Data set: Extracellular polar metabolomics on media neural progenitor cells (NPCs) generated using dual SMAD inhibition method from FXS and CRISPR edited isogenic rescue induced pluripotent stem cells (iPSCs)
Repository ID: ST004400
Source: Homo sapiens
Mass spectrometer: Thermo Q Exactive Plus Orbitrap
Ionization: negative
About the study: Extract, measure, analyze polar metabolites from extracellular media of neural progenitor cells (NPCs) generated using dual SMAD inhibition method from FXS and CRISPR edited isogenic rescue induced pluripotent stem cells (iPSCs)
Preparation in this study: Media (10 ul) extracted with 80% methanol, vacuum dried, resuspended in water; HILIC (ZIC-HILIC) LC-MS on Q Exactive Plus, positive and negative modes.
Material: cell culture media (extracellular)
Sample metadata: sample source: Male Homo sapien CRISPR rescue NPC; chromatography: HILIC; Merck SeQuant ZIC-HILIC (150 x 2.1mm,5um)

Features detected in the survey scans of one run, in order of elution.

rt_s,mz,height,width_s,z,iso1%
282,141.029,6.6e4,9,-,-
282,164.034,6.1e4,10,-,-
284,160.896,3.3e5,6,-,-
284,162.893,3.2e5,6,-,-
284,120.900,2.9e5,6,-,-
284,181.050,1.3e5,20,-,-
284,170.081,9.6e4,29,-,-
284,197.092,7.8e4,10,-,-
284,149.993,7.2e4,7,-,-
284,76.011,7.1e4,6,-,-
287,164.062,1.4e5,7,-,-
287,215.093,9.3e4,47,-,-
287,139.039,8.3e4,14,-,-
287,171.077,7.0e4,6,-,-
288,408.142,5.2e5,12,1,22
288,115.002,4.3e5,162,-,-
288,180.066,2.6e5,19,-,-
288,200.094,2.6e5,73,-,-
288,196.062,2.2e5,115,-,-
288,172.070,1.0e5,10,-,-
288,100.984,9.8e4,89,-,-
288,226.109,9.7e4,20,-,-
288,196.028,8.9e4,19,-,-
288,197.083,8.5e4,29,-,-
288,156.066,7.9e4,24,-,-
288,96.968,6.4e4,23,-,-
288,186.041,6.2e4,6,-,-
288,243.062,7.0e5,14,1,11
288,352.136,1.0e5,19,1,12
289,279.039,3.1e5,13,1,14
289,179.055,2.4e5,130,-,-
289,306.058,1.3e5,10,-,-
289,398.004,9.1e4,19,-,-
289,72.008,8.6e4,17,-,-
289,212.057,8.5e4,13,-,-
289,154.050,6.9e4,14,-,-
289,407.902,6.7e4,73,-,-
289,222.062,6.3e4,6,-,-
289,238.073,5.9e4,21,-,-
291,351.133,5.6e5,19,-,-
291,214.073,3.1e5,103,-,-
291,192.066,2.1e5,17,-,-
291,169.051,1.6e5,63,-,-
291,204.063,1.5e5,21,-,-
291,212.075,1.4e5,127,-,-
291,165.066,1.0e5,72,-,-
291,158.054,8.9e4,21,-,-
291,375.160,8.4e4,24,-,-
291,138.055,7.9e4,11,-,-
291,106.048,6.1e4,6,-,-
292,216.088,3.8e5,112,-,-
292,135.970,3.1e5,165,-,-
292,151.061,1.7e5,16,-,-
292,340.033,1.5e5,17,1,9
292,217.072,1.3e5,34,-,-
292,244.084,1.1e5,32,-,-
292,166.074,1.1e5,13,-,-
292,220.084,9.3e4,10,-,-
292,185.111,9.3e4,53,-,-
292,207.088,9.1e4,10,-,-
292,190.061,8.3e4,7,-,-
292,165.040,8.2e4,20,-,-
292,122.054,7.5e4,13,-,-
292,431.169,7.4e4,20,-,-
292,100.003,6.7e4,6,-,-
292,84.019,6.6e4,9,-,-
292,244.120,6.5e4,20,-,-
292,206.068,6.4e4,7,-,-
292,260.115,6.3e4,4,-,-
294,164.082,1.4e5,9,-,-
294,140.071,1.2e5,54,-,-
295,126.055,1.1e5,125,-,-
295,104.024,1.1e5,6,-,-
295,155.070,6.8e4,14,-,-
295,157.013,6.5e4,10,-,-
295,143.070,6.5e4,6,-,-
295,153.055,6.1e4,11,-,-
295,229.072,5.9e4,90,-,-
297,169.097,3.5e5,120,-,-
297,293.176,3.0e5,153,-,-
297,292.140,2.1e5,17,-,-
297,416.015,1.7e5,18,-,-
297,484.880,6.6e4,52,-,-
298,139.006,2.2e5,53,-,-
298,202.108,1.3e5,21,-,-
300,267.066,3.2e5,20,-,-
300,133.991,9.2e4,44,-,-
300,295.082,8.8e4,20,-,-
301,105.018,1.1e5,113,-,-
301,94.040,9.6e4,9,-,-
301,115.050,8.8e4,13,-,-
301,178.072,8.4e4,19,-,-
301,165.030,6.6e4,6,-,-
301,233.924,2.6e5,36,-,-
302,170.996,6.1e5,149,-,-
302,251.107,4.1e5,13,1,8
302,286.912,2.0e5,36,-,-
302,156.943,1.9e5,20,-,-
302,370.869,1.2e5,19,-,-
302,91.039,1.1e5,11,-,-
302,311.902,8.9e4,18,-,-
302,288.909,8.5e4,26,-,-
302,157.086,8.4e4,20,-,-
302,117.927,7.3e4,14,-,-
302,111.044,7.1e4,11,-,-
302,193.090,6.7e4,13,-,-
304,208.934,3.1e5,149,-,-
304,94.982,1.2e5,6,-,-
304,134.972,7.7e4,9,-,-
305,292.892,5.9e5,16,-,-
305,406.903,3.0e5,53,-,-
305,165.077,1.7e5,27,-,-
305,234.921,1.7e5,36,-,-
305,142.050,1.7e5,135,-,-
305,147.030,1.4e5,16,-,-
305,115.014,1.4e5,6,-,-
305,110.043,1.4e5,10,-,-
305,98.035,1.2e5,6,-,-
305,203.057,1.1e5,14,-,-
305,217.072,1.0e5,7,-,-
305,201.088,1.0e5,10,-,-
305,180.077,9.8e4,13,-,-
305,190.061,9.7e4,6,-,-
305,139.039,9.5e4,17,-,-
305,172.070,9.5e4,14,-,-
305,100.984,9.1e4,21,-,-
305,294.888,8.6e4,16,-,-
305,154.061,8.4e4,9,-,-
305,153.066,7.4e4,9,-,-
305,121.003,7.4e4,14,-,-
305,115.029,6.7e4,7,-,-
305,70.028,6.1e4,10,-,-
307,135.030,6.4e5,16,-,-
307,310.902,3.8e5,17,-,-
307,158.958,2.2e5,13,-,-
307,194.939,1.9e5,19,-,-
307,164.082,1.6e5,14,-,-
307,137.939,1.4e5,122,-,-
307,174.961,1.2e5,19,-,-
307,182.046,1.1e5,23,-,-
307,151.061,1.0e5,10,-,-
307,425.036,9.2e4,8,-,-
307,165.066,8.7e4,23,-,-
307,212.057,8.3e4,7,-,-
307,281.108,6.3e4,27,-,-
308,174.954,5.5e5,21,-,-
308,270.976,5.3e5,10,-,-
308,155.946,3.1e5,20,-,-
308,89.050,2.8e5,9,-,-
308,89.035,1.6e5,7,-,-
308,210.931,1.5e5,56,-,-
308,269.979,1.4e5,10,-,-
308,168.049,9.0e4,29,-,-
308,181.050,7.8e4,6,-,-
308,312.899,6.2e4,17,-,-
308,162.022,6.0e4,7,-,-
308,221.012,3.0e5,11,1,4
308,293.891,1.3e5,16,-,-
310,133.051,5.6e5,6,-,-
310,96.976,5.2e5,54,-,-
310,288.986,3.3e5,10,-,-
310,253.032,2.1e5,23,-,-
310,192.997,1.2e5,7,-,-
310,155.035,1.2e5,9,-,-
310,287.990,9.7e4,9,-,-
310,328.925,9.4e4,20,-,-
310,220.083,5.9e4,3,-,-
311,91.027,6.3e5,19,-,-
311,172.969,1.1e5,23,-,-
311,144.066,1.0e5,60,-,-
311,171.102,1.0e5,19,-,-
311,138.055,9.3e4,19,-,-
311,153.055,6.4e4,14,-,-
311,253.066,6.3e4,10,-,-
311,272.973,6.2e4,9,-,-
311,346.923,6.1e4,11,-,-
311,185.154,5.9e4,6,-,-
312,186.045,5.1e5,11,-,-
312,304.053,3.0e5,7,1,6
312,90.970,1.4e5,103,-,-
312,206.046,6.8e4,11,-,-
312,137.986,6.5e4,9,-,-
313,283.164,1.8e5,7,1,10
314,74.992,1.2e5,66,-,-
315,313.931,6.5e5,8,-,-
315,123.055,5.7e5,16,-,-
315,130.091,1.7e5,7,-,-
315,76.003,1.5e5,7,-,-
315,113.034,1.5e5,11,-,-
315,391.909,1.3e5,10,1,36
315,215.064,1.3e5,6,-,-
315,158.071,1.3e5,13,-,-
315,314.931,1.1e5,9,-,-
315,174.022,9.6e4,16,-,-
315,98.034,8.9e4,11,-,-
315,137.071,8.2e4,13,-,-
315,100.003,7.1e4,10,-,-
315,132.038,7.1e4,6,-,-
315,157.086,6.8e4,6,-,-
317,235.953,6.6e5,10,-,-
